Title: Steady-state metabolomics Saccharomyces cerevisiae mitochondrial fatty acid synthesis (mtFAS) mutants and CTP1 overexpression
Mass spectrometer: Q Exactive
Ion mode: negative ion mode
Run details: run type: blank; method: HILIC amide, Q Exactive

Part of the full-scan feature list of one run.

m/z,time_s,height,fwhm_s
171.068,526,2.4e6,1
157.052,526,2.3e6,1
118.041,526,2.0e6,1
159.068,526,1.7e6,1
116.026,526,1.7e6,1
144.057,526,1.6e6,1
146.073,526,1.0e6,1
115.031,527,8.7e5,2
124.052,528,2.0e6,3
82.030,528,1.4e6,2
123.057,528,1.3e6,3
120.057,528,3.3e6,2
171.068,528,2.7e6,2
148.052,528,2.7e6,3
131.037,528,2.7e6,2
157.052,528,2.6e6,2
105.046,528,2.4e6,2
118.041,528,2.3e6,2
159.068,528,1.9e6,2
121.052,528,1.7e6,2
163.063,528,1.7e6,3
133.052,528,1.6e6,3
144.057,528,1.5e6,2
160.052,528,1.4e6,3
150.067,528,1.4e6,3
175.063,528,1.3e6,4
89.015,528,1.3e6,2
133.041,528,1.3e6,2
147.068,528,1.2e6,2
187.063,528,1.2e6,4
146.073,528,1.2e6,2
173.047,528,1.1e6,3
162.068,528,1.1e6,2
156.057,528,1.1e6,2
189.078,528,1.0e6,2
186.079,528,9.5e5,2
183.068,528,9.4e5,2
198.079,528,9.3e5,2
83.025,528,3.9e6,2
134.036,528,3.2e6,3
90.010,528,2.9e6,3
145.052,528,2.7e6,3
122.036,528,2.6e6,2
116.026,528,2.0e6,2
136.052,528,1.9e6,3
92.026,528,1.8e6,3
121.041,528,1.6e6,3
107.025,528,1.6e6,3
146.036,528,1.5e6,3
119.025,528,1.4e6,3
95.025,528,1.4e6,3
120.021,528,1.4e6,2
108.021,528,1.1e6,2
110.036,528,1.1e6,3
164.047,528,1.0e6,3
137.036,528,9.9e5,3
123.020,528,9.9e5,2
124.015,528,9.6e5,2
149.047,528,9.5e5,4
159.031,528,9.3e5,2
136.892,529,2.6e6,2
98.025,529,1.5e6,1
135.895,529,1.0e6,2
111.020,529,9.7e5,2
96.009,529,9.4e5,2
125.036,529,9.2e5,2
158.939,529,8.8e5,2
82.030,529,8.7e5,1
107.037,529,2.5e6,5
132.057,530,3.9e6,3
130.041,530,3.8e6,1
109.041,530,3.5e6,2
91.030,530,3.4e6,2
120.057,530,3.1e6,1
83.025,530,2.4e6,2
145.052,530,2.4e6,3
134.036,530,2.3e6,3
131.037,530,2.1e6,1
157.052,530,2.0e6,1
105.046,530,1.7e6,1
118.041,530,1.7e6,1
116.026,530,1.5e6,3
144.057,530,1.4e6,1
121.052,530,1.2e6,1
133.052,530,1.2e6,3
123.057,530,9.2e5,2
159.068,530,1.7e6,1
136.052,530,1.4e6,2
150.067,530,1.1e6,2
147.068,530,1.1e6,1
160.052,530,1.1e6,3
133.041,530,1.1e6,1
95.917,532,9.4e5,4
83.025,533,2.3e6,1
82.030,533,8.7e5,1
194.906,534,1.7e6,2
136.892,535,2.2e6,2
82.030,535,9.8e5,1
118.041,535,1.5e6,2
101.000,535,1.1e6,3
82.030,536,1.1e6,1
91.030,536,3.4e6,2
83.025,536,3.3e6,1
132.057,536,3.3e6,2
130.041,536,3.0e6,3
120.057,536,2.5e6,2
134.036,536,2.5e6,3
148.052,536,2.4e6,2
107.037,536,2.3e6,2
90.010,536,2.3e6,3
122.036,536,2.3e6,2
131.037,536,1.9e6,3
145.052,536,1.9e6,3
124.052,536,1.9e6,2
105.046,536,1.8e6,2
171.068,536,1.8e6,3
118.041,536,1.8e6,1
157.052,536,1.7e6,3
136.052,536,1.6e6,2
107.025,536,1.4e6,2
92.026,536,1.4e6,2
159.068,536,1.3e6,2
133.052,536,1.3e6,2
121.041,536,1.3e6,2
175.063,536,1.2e6,3
116.026,536,1.2e6,3
144.057,536,1.2e6,3
119.025,536,1.2e6,3
98.025,536,1.1e6,1
95.025,536,1.1e6,2
163.063,536,1.1e6,3
121.052,536,1.1e6,3
123.057,536,1.1e6,2
162.068,536,1.1e6,3
150.068,536,1.1e6,3
120.021,536,1.1e6,3
146.036,536,1.0e6,3
133.041,536,1.0e6,3
160.052,536,1.0e6,3
187.063,536,9.8e5,3
89.015,536,9.2e5,3
147.068,536,9.2e5,2
137.036,536,8.9e5,2
110.036,536,8.6e5,2
194.906,537,1.7e6,3
146.966,537,8.8e5,3
91.030,538,3.6e6,1
83.025,538,3.5e6,1
132.057,538,3.4e6,1
107.037,538,2.6e6,1
148.052,538,2.3e6,2
122.036,538,2.2e6,2
124.052,538,1.9e6,1
105.046,538,1.6e6,1
136.052,538,1.6e6,1
107.025,538,1.5e6,1
92.026,538,1.5e6,1
98.025,538,1.3e6,2
95.025,538,1.3e6,2
82.030,538,1.2e6,1
121.041,538,1.2e6,1
111.020,538,1.1e6,1
123.057,538,1.0e6,1
137.036,538,9.6e5,2
110.036,538,9.6e5,1
108.021,538,8.7e5,2
93.010,539,2.9e6,2
95.917,540,9.3e5,4
130.041,542,4.0e6,2
90.010,542,2.7e6,2
120.057,542,2.7e6,2
131.037,542,2.4e6,2
157.052,542,2.2e6,2
89.015,542,1.4e6,2
144.057,542,1.4e6,2
121.052,542,1.2e6,2
146.073,542,9.2e5,2
147.068,542,9.2e5,2
132.057,542,4.1e6,2
134.036,542,2.9e6,2
148.052,542,2.6e6,2
145.052,542,2.6e6,2
171.068,542,2.4e6,2
107.037,542,2.3e6,2
122.036,542,2.3e6,2
118.041,542,2.3e6,2
105.046,542,2.3e6,2
124.052,542,2.1e6,1
136.052,542,1.9e6,2
92.026,542,1.9e6,2
116.026,542,1.7e6,2
159.068,542,1.6e6,2
95.025,542,1.5e6,1
82.030,542,1.5e6,2
121.041,542,1.4e6,2
98.025,542,1.4e6,1
163.063,542,1.4e6,2
133.052,542,1.4e6,2
123.057,542,1.3e6,2
150.068,542,1.2e6,2
119.025,542,1.2e6,2
175.063,542,1.1e6,2
110.036,542,1.1e6,2
160.052,542,1.0e6,2
137.036,542,1.0e6,2
146.036,542,1.0e6,3
162.068,542,1.0e6,2
125.036,542,9.9e5,1
133.041,542,9.9e5,2
123.020,542,9.0e5,2
161.047,542,8.9e5,2
164.047,542,8.9e5,3
173.047,542,8.7e5,2
83.025,542,3.9e6,2
107.025,542,1.6e6,2
120.021,542,1.2e6,2
108.021,542,1.0e6,2
111.020,542,9.2e5,1
194.906,543,1.2e6,1
134.036,546,4.3e6,1
148.052,546,4.0e6,1
145.052,546,3.8e6,1
131.037,546,3.6e6,1
157.052,546,3.5e6,1
171.068,546,3.5e6,1
122.036,546,3.4e6,1
118.041,546,3.3e6,1
90.010,546,3.3e6,2
124.052,546,3.2e6,1
105.046,546,3.1e6,1
93.010,546,3.0e6,9
136.052,546,2.9e6,1
92.026,546,2.8e6,1
107.025,546,2.6e6,1
159.068,546,2.5e6,1
163.063,546,2.4e6,1
116.026,546,2.4e6,1
144.057,546,2.3e6,2
121.041,546,2.2e6,1
98.025,546,2.2e6,1
150.067,546,2.2e6,1
121.052,546,2.2e6,1
95.025,546,2.2e6,1
123.057,546,2.1e6,1
133.052,546,2.1e6,1
82.030,546,2.0e6,1
89.015,546,1.9e6,1
119.025,546,1.9e6,1
175.063,546,1.8e6,3
133.041,546,1.8e6,1
146.036,546,1.6e6,1
147.068,546,1.6e6,1
162.068,546,1.6e6,1
160.052,546,1.6e6,2
146.073,546,1.6e6,1
125.036,546,1.5e6,1
137.036,546,1.5e6,1
110.036,546,1.5e6,1
120.021,546,1.4e6,1
187.063,546,1.4e6,2
111.020,546,1.4e6,1
108.021,546,1.3e6,1
164.047,546,1.3e6,1
82.041,546,1.3e6,1
156.057,546,1.3e6,1
161.047,546,1.3e6,1
173.047,546,1.3e6,1
123.020,546,1.3e6,1
186.079,546,1.3e6,2
189.078,546,1.3e6,2
149.047,546,1.2e6,1
150.031,546,1.2e6,1
75.009,546,1.2e6,9
142.041,546,1.2e6,2
96.009,546,1.2e6,1
198.079,546,1.2e6,2
173.083,546,1.1e6,2
172.063,546,1.1e6,2
177.078,546,1.1e6,2
97.041,546,1.1e6,1
115.031,546,1.1e6,3
183.068,546,1.1e6,2
99.020,546,1.1e6,1
152.047,546,9.9e5,1
174.067,546,9.4e5,2
81.046,546,9.3e5,1
185.083,546,9.2e5,2
178.062,546,9.1e5,4
138.031,546,8.9e5,1
139.052,546,8.9e5,4
169.052,546,8.8e5,2
210.079,546,8.8e5,2
79.030,546,8.8e5,1
205.073,546,8.7e5,2
138.068,546,8.7e5,3
151.052,546,8.6e5,1
136.892,547,3.9e6,2
194.906,547,2.4e6,2
135.895,547,1.3e6,2
117.929,547,8.9e5,2
85.004,548,2.9e6,8
82.030,549,1.8e6,1
98.025,549,1.7e6,4
108.021,549,1.4e6,4
111.020,549,1.1e6,2
99.020,549,1.1e6,3
124.015,549,9.3e5,2
82.041,549,9.3e5,2
96.009,549,8.8e5,3
131.037,549,3.6e6,1
171.068,549,3.4e6,1
157.052,549,3.1e6,1
156.057,549,1.4e6,1
142.041,549,1.1e6,1
93.010,550,3.2e6,2
82.041,551,9.6e5,3
82.030,551,1.8e6,1
98.025,552,1.8e6,2
93.010,552,2.8e6,3
82.030,553,1.6e6,2
111.020,553,1.2e6,2
194.906,554,1.0e6,1
132.057,555,3.5e6,2
91.030,555,3.3e6,2
83.025,555,3.3e6,2
148.052,555,2.2e6,2
122.036,555,2.1e6,2
145.052,555,2.0e6,2
118.041,555,1.8e6,2
105.046,555,1.7e6,2
124.052,555,1.6e6,2
95.025,555,1.3e6,2
121.041,555,1.2e6,2
133.052,555,1.2e6,2
150.068,555,1.1e6,2
82.030,555,1.0e6,2
146.036,555,1.0e6,2
133.041,555,9.8e5,2
123.057,555,9.4e5,2
108.021,555,8.9e5,2
130.041,556,3.5e6,2
131.037,556,2.0e6,2
157.052,556,2.0e6,2
116.026,556,1.4e6,2
93.010,557,2.7e6,4
121.052,557,1.8e6,4
89.015,557,1.6e6,4
119.025,557,1.4e6,6
133.041,557,1.4e6,4
187.063,557,1.2e6,6
173.083,557,1.1e6,5
142.041,557,1.1e6,4
115.031,557,1.0e6,4
124.052,557,3.0e6,2
110.036,557,1.3e6,2
146.073,558,1.3e6,5
156.057,558,1.3e6,4
183.068,558,1.1e6,5
172.063,558,1.1e6,5
185.083,558,9.8e5,5
210.079,558,8.6e5,5
82.030,559,1.6e6,2
120.057,560,3.9e6,4
148.052,560,3.4e6,3
171.068,560,3.4e6,5
145.052,560,3.3e6,2
134.036,560,3.3e6,6
157.052,560,3.2e6,4
131.037,560,3.1e6,4
118.041,560,3.0e6,2
93.010,560,3.0e6,9
124.052,560,2.9e6,1
90.010,560,2.8e6,6
105.046,560,2.8e6,2
122.036,560,2.7e6,3
136.052,560,2.4e6,3
92.026,560,2.2e6,3
159.068,560,2.2e6,4
144.057,560,2.1e6,4
116.026,560,2.1e6,4
163.063,560,1.9e6,2
107.025,560,1.8e6,4
150.068,560,1.8e6,2
121.041,560,1.8e6,3
95.025,560,1.8e6,3
123.057,560,1.7e6,2
133.052,560,1.7e6,4
175.063,560,1.6e6,4
147.068,560,1.4e6,5
160.052,560,1.4e6,5
162.068,560,1.3e6,4
110.036,560,1.3e6,1
146.036,560,1.3e6,3
120.021,560,1.2e6,4
173.047,560,1.1e6,2
198.079,560,1.1e6,5
186.079,560,1.1e6,5
81.046,560,1.1e6,1
189.078,560,1.1e6,6
125.036,560,1.0e6,4
